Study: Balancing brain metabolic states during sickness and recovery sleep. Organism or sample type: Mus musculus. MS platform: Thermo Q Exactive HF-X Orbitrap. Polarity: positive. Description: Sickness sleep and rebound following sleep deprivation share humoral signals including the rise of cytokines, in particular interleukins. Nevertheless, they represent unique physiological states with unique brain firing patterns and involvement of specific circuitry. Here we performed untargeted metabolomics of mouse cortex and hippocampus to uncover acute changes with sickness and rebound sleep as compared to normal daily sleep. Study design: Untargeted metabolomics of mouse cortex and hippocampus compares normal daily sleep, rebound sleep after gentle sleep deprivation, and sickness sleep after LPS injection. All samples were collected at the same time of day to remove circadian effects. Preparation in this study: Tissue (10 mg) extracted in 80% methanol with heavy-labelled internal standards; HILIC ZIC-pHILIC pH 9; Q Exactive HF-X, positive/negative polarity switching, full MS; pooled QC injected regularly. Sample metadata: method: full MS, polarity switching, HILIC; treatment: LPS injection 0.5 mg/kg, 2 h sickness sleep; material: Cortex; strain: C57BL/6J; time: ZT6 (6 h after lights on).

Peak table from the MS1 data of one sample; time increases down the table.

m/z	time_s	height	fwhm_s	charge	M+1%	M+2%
210.0609	424	1.5e6	14	-	-	-
86.0600	424	1.3e6	12	-	-	-
118.0960	424	4.4e5	7	-	-	-
198.0971	424	3.0e5	20	-	-	-
141.0310	424	2.9e5	11	-	-	-
124.1101	424	2.7e5	5	-	-	-
119.0853	424	2.7e5	10	-	-	-
228.0713	424	2.6e5	11	-	-	-
319.1131	425	3.6e6	9	1	14	-
213.0947	425	9.3e5	90	-	-	-
254.0802	425	6.2e5	10	-	-	-
144.0655	425	5.7e5	23	-	-	-
176.1281	425	2.7e5	11	-	-	-
235.0922	425	2.7e5	8	-	-	-
152.0566	426	2.2e6	9	-	-	-
204.1230	426	1.7e6	5	-	-	-
156.0720	426	1.0e6	5	-	-	-
133.0607	426	6.7e5	8	-	-	-
139.1190	426	6.4e5	7	-	-	-
112.0868	426	4.9e5	5	-	-	-
194.1021	427	2.0e6	10	-	-	-
203.1389	427	8.3e5	11	-	-	-
335.1873	427	3.6e5	8	-	-	-
115.0501	427	2.4e5	9	-	-	-
212.1189	428	1.2e6	5	-	-	-
116.0705	428	1.1e6	7	-	-	-
83.0603	428	7.0e5	10	-	-	-
367.1430	428	6.7e5	9	1	13	-
329.1736	428	4.0e5	8	-	-	-
436.1919	428	2.8e5	6	-	-	-
356.2174	428	2.6e5	8	-	-	-
203.1026	428	2.6e5	11	-	-	-
212.0902	429	1.5e6	15	-	-	-
123.0966	429	1.4e6	10	-	-	-
212.0893	429	1.3e6	35	-	-	-
84.0807	429	1.1e6	10	-	-	-
315.1579	429	7.1e5	15	-	-	-
73.0841	429	3.4e5	9	-	-	-
196.0636	429	2.5e5	14	-	-	-
166.0723	431	1.2e6	12	-	-	-
196.0802	431	4.8e5	113	-	-	-
362.2312	431	2.5e5	7	-	-	-
122.0811	432	2.8e6	34	1	4	-
160.0967	432	2.2e6	12	1	8	-
162.0760	432	1.5e6	15	-	-	-
124.1028	432	4.8e5	7	-	-	-
118.0959	432	4.1e5	12	-	-	-
128.1069	433	5.3e6	25	-	-	-
282.1460	433	5.5e5	11	-	-	-
70.0651	433	4.8e5	3	-	-	-
335.1095	433	4.1e5	9	-	-	-
135.1015	434	3.1e6	24	-	-	-
175.0576	435	6.8e5	7	-	-	-
195.1226	435	3.6e5	16	-	-	-
125.0709	436	3.2e6	15	-	-	-
212.0986	436	2.0e6	5	-	-	-
212.1019	436	8.1e5	7	-	-	-
122.0945	436	7.8e5	6	-	-	-
155.0102	436	4.1e5	8	-	-	-
122.0723	436	2.3e5	8	-	-	-
258.1083	436	2.3e5	15	-	-	-
116.0677	440	2.2e6	3	-	-	-
116.0642	440	3.1e5	7	-	-	-
153.0406	440	2.4e5	6	-	-	-
327.1579	441	2.0e6	10	1	10	-
333.1717	441	1.7e6	10	-	-	-
240.1088	441	9.7e5	11	-	-	-
157.0971	441	5.5e5	11	-	-	-
163.1109	441	3.8e5	10	-	-	-
163.0752	441	3.7e5	125	-	-	-
149.1172	441	3.5e5	284	-	-	-
610.1833	441	3.0e5	24	-	-	-
125.1072	441	2.7e5	40	-	-	-
237.1475	442	7.7e5	7	-	-	-
231.1337	442	4.9e5	7	-	-	-
243.1614	442	3.3e5	7	-	-	-
121.0874	443	1.5e6	11	-	-	-
141.9991	443	6.8e5	10	-	-	-
225.1312	443	3.8e5	57	-	-	-
198.0889	444	2.1e6	16	1	6	-
116.0619	444	7.1e5	6	-	-	-
116.0746	444	3.5e5	10	-	-	-
169.1222	444	3.5e5	330	-	-	-
116.0933	444	3.1e5	9	-	-	-
116.4350	444	2.4e5	11	-	-	-
116.0604	445	2.3e6	5	1	7	-
122.0737	445	2.1e6	10	-	-	-
116.0732	445	1.9e6	9	-	-	-
116.0808	445	1.6e6	12	-	-	-
116.0813	445	1.5e6	6	-	-	-
122.0959	445	1.5e6	10	-	-	-
134.1175	445	6.8e5	16	-	-	-
280.1620	445	4.0e5	121	-	-	-
231.1701	446	3.1e6	11	1	10	-
119.0896	446	4.3e5	19	-	-	-
213.0155	448	4.6e5	9	-	-	-
147.0764	448	3.6e5	21	-	-	-
164.9947	448	3.6e5	8	-	-	-
146.0811	449	5.2e6	9	1	5	-
190.1436	449	1.0e6	11	-	-	-
